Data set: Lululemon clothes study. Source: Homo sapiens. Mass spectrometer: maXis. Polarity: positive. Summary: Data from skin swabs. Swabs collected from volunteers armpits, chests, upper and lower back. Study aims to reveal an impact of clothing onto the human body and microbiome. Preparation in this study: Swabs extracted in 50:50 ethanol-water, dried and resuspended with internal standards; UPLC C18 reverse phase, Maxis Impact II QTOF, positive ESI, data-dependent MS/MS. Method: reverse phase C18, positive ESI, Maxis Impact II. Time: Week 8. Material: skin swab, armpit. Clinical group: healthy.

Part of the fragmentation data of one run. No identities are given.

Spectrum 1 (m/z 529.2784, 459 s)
233.1140 (4), 239.1479 (6), 295.1962 (4), 405.2587 (4), 409.3328 (5), 410.3258 (5), 425.3253 (7), 447.2161 (4), 449.3814 (5), 451.4121 (3), 471.3144 (4), 502.3543 (4), 525.2210 (4), 529.2800 (100)

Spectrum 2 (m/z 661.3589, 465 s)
237.0740 (4), 251.1773 (3), 349.2677 (4), 371.1646 (3), 380.7484 (3), 497.3900 (4), 537.3845 (3), 541.4020 (16), 555.3661 (4), 573.3037 (4), 581.3881 (7), 621.4236 (4), 658.9433 (4), 661.3587 (100)

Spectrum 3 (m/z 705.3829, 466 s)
103.0731 (4), 155.1076 (6), 230.1192 (4), 245.1352 (4), 250.2313 (4), 283.2009 (4), 376.2154 (4), 585.4319 (17), 586.4384 (8), 665.9346 (4), 682.4605 (5), 687.4275 (4), 703.4654 (4), 705.3820 (100)

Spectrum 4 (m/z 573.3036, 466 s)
177.1131 (8), 182.1999 (7), 239.1513 (9), 337.0917 (8), 399.2431 (8), 425.3047 (9), 453.3528 (13), 469.3480 (8), 493.4050 (19), 512.1357 (8), 570.4000 (8), 570.9281 (8), 571.5707 (7), 573.3019 (100)

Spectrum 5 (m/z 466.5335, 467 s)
121.0998 (5), 173.1566 (4), 184.8871 (6), 277.0879 (5), 281.1436 (8), 296.8096 (5), 304.8088 (4), 341.2638 (5), 377.3094 (4), 389.2393 (8), 420.3621 (5), 425.4896 (6), 458.7568 (8), 466.5352 (100)

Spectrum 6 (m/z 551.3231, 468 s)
97.0980 (7), 123.1178 (7), 133.0820 (8), 192.1132 (6), 200.9996 (7), 239.1483 (7), 240.1378 (8), 339.1077 (7), 471.3635 (100), 472.3702 (44), 473.3651 (13), 511.3365 (7), 543.3871 (6), 549.3705 (8)

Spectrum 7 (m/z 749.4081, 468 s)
155.0683 (4), 177.1075 (5), 227.1853 (5), 384.0361 (5), 405.2872 (5), 540.1917 (5), 564.4054 (4), 591.4724 (4), 629.4597 (17), 630.4642 (14), 631.5638 (5), 665.4687 (6), 669.5209 (6), 749.4109 (100)

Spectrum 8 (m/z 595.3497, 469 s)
101.0694 (7), 123.1136 (7), 133.0763 (10), 177.1144 (10), 217.0399 (8), 239.1365 (8), 461.7786 (9), 511.3982 (7), 515.3926 (100), 516.3970 (26), 517.3990 (18), 517.5640 (8), 541.2290 (8), 555.3768 (8)

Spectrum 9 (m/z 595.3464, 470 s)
169.1241 (9), 249.1524 (8), 282.8463 (9), 284.7821 (8), 295.1519 (7), 307.1538 (8), 311.3106 (8), 333.0771 (11), 340.2315 (9), 515.3901 (100), 516.3911 (31), 523.2651 (8), 555.3644 (9), 593.3915 (12)

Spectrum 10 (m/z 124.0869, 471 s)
115.9166 (6), 124.0858 (100)

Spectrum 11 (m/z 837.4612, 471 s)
133.0874 (6), 211.1012 (8), 303.0970 (9), 324.8233 (9), 407.2289 (7), 464.2884 (6), 475.3256 (10), 480.1310 (6), 522.5991 (6), 607.3848 (6), 717.5052 (14), 718.5045 (11), 736.5238 (23), 837.4603 (100)

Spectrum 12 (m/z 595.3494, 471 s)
109.1091 (11), 129.1245 (9), 261.1435 (10), 263.2395 (9), 268.9047 (11), 424.3441 (8), 495.4152 (10), 515.3089 (10), 515.3897 (100), 516.3939 (15), 517.3879 (9), 531.7531 (8), 555.8682 (14), 556.8901 (13)

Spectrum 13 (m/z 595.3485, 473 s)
140.0664 (12), 161.1194 (11), 177.1227 (15), 234.1299 (9), 338.9824 (10), 475.2858 (11), 494.4214 (12), 511.4320 (10), 515.3923 (100), 516.2690 (10), 516.3950 (29), 517.4032 (11), 545.8510 (12), 593.3942 (10)

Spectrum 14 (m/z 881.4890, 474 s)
133.0846 (4), 304.3047 (5), 352.3634 (6), 584.8925 (6), 603.4353 (5), 667.4769 (5), 761.4693 (8), 761.5304 (6), 762.5458 (6), 763.8121 (5), 774.9038 (5), 781.5470 (5), 846.8494 (5), 881.4833 (100)

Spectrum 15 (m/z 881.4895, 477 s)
173.1149 (9), 184.8955 (9), 365.1393 (10), 409.2495 (9), 451.2301 (9), 516.2684 (8), 554.3770 (13), 585.4620 (9), 706.3962 (8), 717.5391 (7), 761.5442 (24), 879.5595 (9), 879.6027 (9), 881.4896 (100)

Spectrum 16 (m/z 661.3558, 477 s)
133.0885 (17), 177.1081 (16), 204.1745 (15), 289.7911 (17), 303.1807 (15), 313.2108 (15), 365.1279 (15), 410.2613 (18), 541.4093 (37), 542.4475 (15), 581.4036 (17), 643.6315 (16), 659.4504 (18), 661.3606 (100)

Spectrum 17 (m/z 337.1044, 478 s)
115.1098 (24), 192.0802 (17), 200.0494 (20), 210.0899 (6), 225.1049 (20), 300.8755 (17), 337.1025 (100)

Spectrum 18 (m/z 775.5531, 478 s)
153.0830 (16), 189.0891 (20), 307.1185 (18), 344.3243 (14), 371.0996 (15), 410.3094 (15), 437.2903 (16), 691.5019 (21), 692.4965 (18), 729.4731 (18), 761.3932 (16), 772.5216 (16), 772.6357 (18), 775.5556 (100)

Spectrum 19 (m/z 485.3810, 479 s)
115.1142 (5), 143.0976 (4), 267.2457 (4), 287.1699 (4), 319.1565 (3), 370.2643 (5), 377.2018 (4), 405.3552 (10), 406.3616 (4), 429.3008 (4), 438.3535 (4), 464.2723 (5), 483.3360 (5), 485.3837 (100)

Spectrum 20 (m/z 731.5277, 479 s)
117.0797 (8), 183.1019 (10), 184.0762 (10), 267.1610 (8), 303.1428 (11), 468.6595 (10), 548.6483 (9), 571.4194 (8), 602.7374 (8), 648.5014 (11), 728.3611 (12), 728.5748 (10), 729.4895 (9), 731.5275 (100)

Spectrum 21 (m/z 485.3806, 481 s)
89.0601 (9), 115.1140 (14), 133.0830 (14), 173.1515 (10), 190.9778 (11), 197.1000 (8), 325.0677 (10), 405.3630 (9), 426.0610 (9), 465.5126 (11), 469.2626 (8), 483.3703 (8), 483.5367 (9), 485.3813 (100)

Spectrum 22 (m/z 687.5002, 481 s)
117.0946 (20), 145.1223 (18), 165.1181 (26), 171.0692 (23), 277.1046 (19), 286.2691 (21), 308.2398 (22), 318.2317 (25), 367.1358 (18), 400.2188 (20), 598.0327 (18), 671.3884 (20), 685.6746 (20), 687.5020 (100)

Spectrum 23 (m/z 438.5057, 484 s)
115.9637 (20), 117.0880 (27), 162.9118 (26), 186.2326 (18), 197.1333 (20), 219.0978 (19), 255.2174 (22), 293.7979 (13), 305.2400 (15), 307.2159 (25), 334.8086 (20), 339.2946 (23), 418.2536 (21), 438.5038 (100)

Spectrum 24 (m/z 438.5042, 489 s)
248.2351 (10), 270.3210 (10), 301.1762 (13), 340.1761 (11), 371.1305 (8), 436.4028 (16), 438.4988 (100)

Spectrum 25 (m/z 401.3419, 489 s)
107.0862 (19), 159.1439 (20), 161.1651 (30), 173.1329 (25), 184.0701 (24), 189.1326 (20), 227.1530 (20), 229.1564 (20), 251.0666 (18), 275.2740 (20), 363.3218 (24), 381.3351 (22), 383.3405 (20), 401.3396 (100)

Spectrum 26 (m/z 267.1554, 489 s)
197.1053 (18), 248.1688 (15), 250.1587 (17), 267.1571 (100)

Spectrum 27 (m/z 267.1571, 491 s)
127.9908 (12), 167.1043 (16), 184.8895 (19), 249.1170 (12), 249.1390 (16), 250.1049 (24), 260.8923 (23), 267.1554 (100)

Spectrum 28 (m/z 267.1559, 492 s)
111.1173 (37), 226.2534 (21), 227.2610 (12), 267.1561 (100)

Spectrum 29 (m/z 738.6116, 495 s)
145.1208 (100), 146.1268 (38), 217.1779 (28), 289.2435 (36), 290.2417 (20), 347.2391 (19), 362.3023 (18), 433.3533 (26), 493.3831 (18), 505.4132 (44), 720.5032 (22), 721.5840 (26), 736.4993 (34), 738.6161 (24)

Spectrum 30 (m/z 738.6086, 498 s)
145.1224 (74), 146.1233 (22), 162.1252 (22), 181.1239 (27), 217.1799 (21), 287.1732 (26), 289.2350 (100), 290.2016 (24), 362.2964 (24), 690.4658 (22), 708.4465 (29), 721.5668 (52), 736.5103 (31), 738.6141 (29)

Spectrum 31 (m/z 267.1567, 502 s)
135.0822 (15), 196.0891 (10), 204.1743 (14), 208.1689 (11), 249.1488 (30), 267.1551 (100)

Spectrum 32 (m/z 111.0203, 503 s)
109.0176 (100)

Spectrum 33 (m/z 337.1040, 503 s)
111.1173 (15), 114.0885 (36), 128.0338 (20), 139.1113 (18), 149.1319 (17), 156.1758 (22), 163.1483 (17), 198.1805 (19), 223.2471 (17), 226.2206 (18), 249.1015 (22), 258.8668 (18), 335.1840 (19), 337.1025 (100)

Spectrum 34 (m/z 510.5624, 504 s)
117.0837 (22), 220.9293 (15), 238.2466 (19), 244.1539 (19), 249.1204 (18), 251.1235 (21), 254.2821 (24), 267.1669 (27), 313.0199 (29), 337.1046 (16), 340.7782 (20), 346.8044 (23), 508.8060 (16), 510.5616 (100)

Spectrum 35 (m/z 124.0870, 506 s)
96.0854 (10), 124.0872 (100)

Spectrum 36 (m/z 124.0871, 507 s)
97.1012 (9), 124.0863 (100)

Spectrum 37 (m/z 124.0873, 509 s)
124.0392 (8), 124.0872 (100), 124.1612 (6)

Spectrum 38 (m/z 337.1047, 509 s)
97.1012 (18), 109.1075 (17), 125.1261 (20), 163.1464 (24), 247.2484 (19), 256.2631 (13), 275.7480 (12), 280.1071 (16), 335.1859 (11), 337.1050 (100)

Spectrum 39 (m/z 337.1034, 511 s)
143.1260 (33), 163.8131 (15), 168.8676 (19), 189.8539 (11), 309.2968 (4), 319.2843 (12), 335.1845 (12), 337.1047 (100)

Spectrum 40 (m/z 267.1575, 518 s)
107.0883 (21), 140.1490 (15), 203.1367 (13), 233.1165 (11), 267.1547 (100)

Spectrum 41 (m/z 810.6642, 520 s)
145.1218 (100), 217.1742 (10), 289.2384 (39), 290.2461 (7), 349.1897 (7), 361.2864 (16), 365.1314 (7), 433.3553 (14), 434.3578 (9), 649.5164 (7), 758.5219 (7), 793.6412 (17), 794.6429 (8), 810.6707 (30)

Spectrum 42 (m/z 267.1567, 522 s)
165.1284 (11), 203.1458 (14), 226.2600 (23), 250.1561 (18), 267.1553 (100)

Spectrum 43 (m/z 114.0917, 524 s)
114.0312 (23), 114.0716 (25), 114.0911 (100)

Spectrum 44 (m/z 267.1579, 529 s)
135.1008 (19), 138.0916 (15), 171.0822 (19), 211.0638 (19), 226.2478 (15), 238.8898 (19), 256.9034 (10), 267.1552 (100)

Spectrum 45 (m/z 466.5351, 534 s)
144.9855 (5), 162.9043 (5), 214.2524 (5), 242.2914 (5), 250.9469 (4), 297.0601 (5), 301.1898 (3), 307.2021 (4), 369.2641 (3), 450.3755 (6), 451.3143 (4), 464.4131 (5), 464.5376 (4), 466.5347 (100)

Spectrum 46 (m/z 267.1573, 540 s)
167.0998 (19), 227.1357 (29), 243.8279 (20), 249.1435 (27), 251.1304 (26), 264.3011 (13), 267.1555 (100)

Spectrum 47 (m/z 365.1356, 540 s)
258.8546 (15), 265.1597 (11), 298.8689 (21), 319.1387 (23), 365.1323 (100)

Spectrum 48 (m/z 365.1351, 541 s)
185.8881 (25), 326.9057 (26), 330.0892 (6), 363.2129 (8), 363.2509 (16), 365.1377 (100)

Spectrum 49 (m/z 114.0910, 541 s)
113.0680 (21), 113.9846 (10), 114.0441 (20), 114.0925 (100), 114.1143 (18)

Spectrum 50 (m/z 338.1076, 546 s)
89.0602 (40), 124.0744 (25), 167.0585 (32), 209.0206 (28), 300.2302 (14), 301.1695 (24), 336.1954 (15), 338.1070 (100)

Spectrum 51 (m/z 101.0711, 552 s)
101.0726 (100)

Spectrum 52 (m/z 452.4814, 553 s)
115.1140 (21), 176.9746 (8), 201.2086 (15), 217.0775 (14), 228.2320 (5), 284.0830 (9), 296.3226 (12), 413.7290 (9), 414.2882 (16), 426.9862 (12), 433.3884 (14), 452.4842 (100)

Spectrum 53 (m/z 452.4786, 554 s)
95.0862 (18), 126.0899 (13), 198.8569 (10), 237.2213 (18), 242.2535 (14), 242.8459 (10), 257.2675 (13), 267.1477 (11), 284.2880 (12), 338.1075 (11), 390.2224 (10), 437.0530 (16), 450.3462 (10), 452.4806 (100)

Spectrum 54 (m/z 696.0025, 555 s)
115.1106 (93), 117.0989 (100), 174.1592 (78), 227.0483 (76), 243.1874 (83), 272.1904 (80), 282.2802 (93), 331.2148 (80), 407.4262 (78), 582.2617 (76), 621.4290 (93), 685.5026 (83), 692.6487 (80), 695.9990 (76)

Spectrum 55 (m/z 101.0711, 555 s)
79.0183 (17), 101.0713 (100)

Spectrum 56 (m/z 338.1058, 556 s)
101.0594 (63), 235.0977 (100), 249.1398 (48), 262.3008 (63), 318.2215 (45), 319.1778 (48), 321.1912 (67), 336.1006 (37)

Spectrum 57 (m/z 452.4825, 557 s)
211.0380 (17), 218.9274 (13), 256.2562 (25), 257.2678 (16), 285.1687 (9), 364.2305 (9), 449.8312 (11), 450.2072 (8), 450.4692 (10), 452.4833 (100)

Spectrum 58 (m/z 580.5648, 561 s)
175.1358 (28), 240.2648 (24), 252.2614 (20), 254.2485 (19), 282.3139 (22), 286.2020 (27), 293.1332 (19), 308.2925 (23), 310.3170 (22), 312.2952 (55), 312.3277 (21), 313.2975 (23), 578.4816 (19), 580.5637 (100)

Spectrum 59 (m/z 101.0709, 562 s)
80.2535 (13), 101.0714 (100)

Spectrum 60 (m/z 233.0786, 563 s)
190.9012 (22), 192.1110 (21), 199.1382 (9), 233.0789 (100)

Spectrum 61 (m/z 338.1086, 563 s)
139.9539 (9), 226.0387 (26), 238.0999 (19), 319.2422 (16), 321.3200 (39), 333.2228 (15), 336.1703 (19), 338.1086 (100)

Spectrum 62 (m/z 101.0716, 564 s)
82.5767 (5), 101.0715 (100)

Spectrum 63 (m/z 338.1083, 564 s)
153.1300 (19), 268.1156 (17), 303.1774 (25), 338.1075 (100)

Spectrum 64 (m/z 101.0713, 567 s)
100.1185 (10), 101.0352 (17), 101.0703 (100)

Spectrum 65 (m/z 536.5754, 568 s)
206.8749 (17), 215.2240 (16), 267.1734 (16), 270.3173 (15), 281.2881 (24), 282.2832 (34), 284.2961 (33), 301.1170 (18), 307.1495 (21), 309.0791 (15), 340.3518 (15), 368.9156 (19), 495.0288 (19), 536.5793 (100)

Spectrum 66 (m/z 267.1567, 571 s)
183.1017 (8), 233.0804 (12), 249.1457 (10), 267.1556 (100)

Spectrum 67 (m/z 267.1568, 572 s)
116.9003 (9), 196.9399 (11), 197.1189 (17), 199.1343 (10), 249.1512 (10), 267.1548 (100)

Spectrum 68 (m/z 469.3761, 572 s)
97.0632 (22), 173.0749 (17), 242.2774 (23), 246.8367 (14), 265.0741 (7), 287.1791 (11), 303.8282 (12), 310.0314 (9), 450.3403 (9), 451.4482 (12), 466.5424 (35), 467.4207 (14), 467.5331 (24), 469.3781 (100)

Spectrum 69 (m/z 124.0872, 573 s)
123.0554 (4), 123.0917 (12), 123.9650 (6), 124.0393 (6), 124.0870 (100), 124.1228 (6)

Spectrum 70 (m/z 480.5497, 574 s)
169.1205 (10), 174.0979 (20), 177.0481 (15), 215.1941 (15), 225.0202 (11), 226.2198 (16), 227.1252 (20), 283.1126 (14), 299.6835 (11), 366.1464 (20), 404.1668 (10), 461.4375 (17), 480.5508 (100)

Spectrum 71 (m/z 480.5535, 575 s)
195.0608 (20), 199.0893 (20), 228.2674 (21), 240.2390 (15), 242.2774 (18), 251.1228 (17), 282.9756 (20), 305.0443 (19), 340.1453 (14), 371.0906 (28), 398.3351 (16), 465.3348 (14), 467.3733 (36), 480.5511 (100)

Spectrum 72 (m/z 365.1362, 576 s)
90.9778 (28), 151.1108 (14), 196.0835 (9), 203.1029 (13), 243.1066 (11), 267.1606 (12), 277.1609 (7), 288.1286 (11), 347.1904 (12), 347.3203 (8), 363.2083 (8), 363.2539 (23), 365.1338 (100)

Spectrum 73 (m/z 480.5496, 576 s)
99.1187 (22), 140.9708 (15), 209.9109 (18), 227.0452 (17), 239.1175 (8), 266.1557 (17), 281.1403 (12), 294.1191 (23), 316.1567 (17), 372.1168 (9), 432.3071 (10), 472.0275 (7), 478.4179 (9), 480.5493 (100)

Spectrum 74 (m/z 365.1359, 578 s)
80.9455 (23), 151.0991 (25), 302.1351 (14), 319.1891 (16), 329.2182 (24), 361.9657 (18), 363.2129 (18), 363.2437 (20), 365.1358 (100)

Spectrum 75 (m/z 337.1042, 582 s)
165.9255 (19), 222.9594 (18), 223.0962 (23), 244.9084 (13), 270.0040 (15), 277.1749 (12), 290.0594 (14), 291.1594 (12), 291.2478 (14), 295.2035 (13), 318.9861 (17), 319.1817 (14), 335.2362 (20), 337.1050 (100)

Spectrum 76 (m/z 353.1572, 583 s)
173.1491 (21), 189.0620 (26), 203.9898 (24), 217.9003 (18), 223.1436 (24), 233.1172 (17), 233.1719 (22), 309.1640 (26), 333.2080 (20), 333.2516 (21), 351.1726 (24), 351.2145 (15), 351.2475 (13), 353.1558 (100)

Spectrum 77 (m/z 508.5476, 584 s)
142.9404 (31), 217.0604 (26), 259.1687 (49), 280.1100 (40), 282.2639 (36), 285.3000 (39), 314.3434 (27), 338.8958 (24), 490.5210 (29), 492.5255 (33), 505.1259 (34), 506.5144 (31), 506.9492 (26), 508.5412 (100)

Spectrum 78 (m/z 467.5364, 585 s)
129.9883 (25), 190.9119 (22), 281.1406 (19), 302.1725 (14), 339.0348 (27), 341.1134 (15), 371.1881 (29), 397.2366 (14), 402.8568 (25), 453.2968 (14), 454.4211 (24), 463.2599 (14), 463.9331 (16), 467.5392 (100)

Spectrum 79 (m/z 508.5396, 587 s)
107.9702 (18), 142.9400 (26), 225.2274 (16), 255.0585 (18), 256.2654 (15), 257.2578 (25), 258.2745 (14), 284.2912 (18), 286.3128 (26), 469.3790 (24), 487.3979 (15), 492.5542 (27), 505.8772 (15), 508.5458 (100)

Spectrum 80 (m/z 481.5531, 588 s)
101.0691 (41), 173.1565 (43), 217.1566 (37), 233.1682 (16), 242.2532 (39), 259.7197 (8), 300.0605 (18), 315.0703 (16), 397.1763 (31), 479.9781 (22), 481.5512 (100)

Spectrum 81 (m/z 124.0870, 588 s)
93.9554 (12), 124.0874 (100)

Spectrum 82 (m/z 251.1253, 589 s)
80.9486 (29), 83.0313 (11), 101.0590 (25), 200.1391 (5), 207.0867 (19), 240.1313 (5), 251.1225 (100)

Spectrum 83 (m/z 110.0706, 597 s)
109.0759 (26), 109.1030 (25), 110.0719 (100), 110.0954 (19)

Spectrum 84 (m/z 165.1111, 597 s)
95.0610 (20), 123.0935 (17), 124.0848 (14), 125.0544 (11), 125.0811 (23), 148.0856 (8), 165.1136 (100)

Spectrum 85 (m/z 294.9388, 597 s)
90.9775 (31), 158.9656 (100), 159.0336 (35), 185.0930 (32), 214.0922 (32), 215.0315 (32), 226.9220 (12), 226.9503 (86), 227.0092 (21), 227.9524 (29), 254.2895 (24), 281.1470 (14)

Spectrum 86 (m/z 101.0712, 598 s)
84.9625 (8), 101.0717 (100)

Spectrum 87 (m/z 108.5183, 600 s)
79.0164 (39), 84.9440 (14), 86.9434 (29), 96.0069 (23), 97.0046 (27), 98.0131 (100), 98.9601 (24), 100.0159 (31), 104.9619 (28)
